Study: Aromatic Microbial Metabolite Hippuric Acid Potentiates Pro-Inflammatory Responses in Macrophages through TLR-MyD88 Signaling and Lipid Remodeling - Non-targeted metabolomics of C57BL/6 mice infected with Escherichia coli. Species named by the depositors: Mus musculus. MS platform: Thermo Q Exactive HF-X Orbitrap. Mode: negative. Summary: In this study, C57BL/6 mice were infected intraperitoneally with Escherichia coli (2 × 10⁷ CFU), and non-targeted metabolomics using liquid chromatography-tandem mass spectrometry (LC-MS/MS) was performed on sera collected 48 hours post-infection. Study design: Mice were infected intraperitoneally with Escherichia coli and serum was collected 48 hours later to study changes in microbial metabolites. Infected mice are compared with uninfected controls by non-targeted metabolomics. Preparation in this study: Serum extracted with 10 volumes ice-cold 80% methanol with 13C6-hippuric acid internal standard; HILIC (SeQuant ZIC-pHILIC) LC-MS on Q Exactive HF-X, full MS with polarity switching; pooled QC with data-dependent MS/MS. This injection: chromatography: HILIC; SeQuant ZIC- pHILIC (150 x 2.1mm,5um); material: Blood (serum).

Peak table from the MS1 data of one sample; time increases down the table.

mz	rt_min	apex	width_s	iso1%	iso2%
347.210	2.63	2.6e5	18	60	-
440.872	2.63	1.3e5	29	-	-
195.906	2.65	1.9e5	10	-	-
293.177	2.65	1.8e5	40	-	-
99.023	2.65	1.0e5	28	-	-
237.125	2.67	5.3e6	12	-	-
171.139	2.67	4.0e6	19	-	-
129.092	2.67	3.7e6	4	-	-
695.429	2.67	2.5e6	31	43	12
149.001	2.67	2.0e6	10	7	-
93.001	2.67	1.4e6	72	-	-
374.245	2.67	1.4e6	33	25	-
241.217	2.67	1.1e6	44	17	-
435.250	2.67	3.3e5	20	27	-
349.206	2.67	2.4e5	28	-	-
92.025	2.67	2.2e5	50	-	-
211.134	2.67	2.2e5	37	-	-
238.109	2.67	1.9e5	43	-	-
212.075	2.67	1.7e5	11	-	-
199.077	2.67	1.5e5	25	-	-
227.202	2.69	3.4e6	35	-	-
116.928	2.69	1.9e6	12	-	-
194.906	2.69	1.1e6	17	-	-
281.249	2.69	9.7e5	30	22	-
76.970	2.69	7.9e5	20	-	-
196.025	2.69	7.7e5	26	13	-
269.249	2.69	6.3e5	20	25	-
297.243	2.69	2.9e5	26	-	-
141.011	2.69	2.8e5	27	-	-
87.009	2.69	2.6e5	42	-	-
311.296	2.69	1.7e5	25	-	-
260.129	2.69	1.7e5	41	-	-
203.093	2.69	1.6e5	16	-	-
173.118	2.69	1.5e5	24	-	-
131.035	2.69	1.5e5	37	-	-
241.072	2.69	1.4e5	11	-	-
169.051	2.69	1.1e5	25	-	-
239.067	2.69	1.1e5	21	-	-
327.180	2.69	9.8e4	18	-	-
298.156	2.69	9.7e4	8	-	-
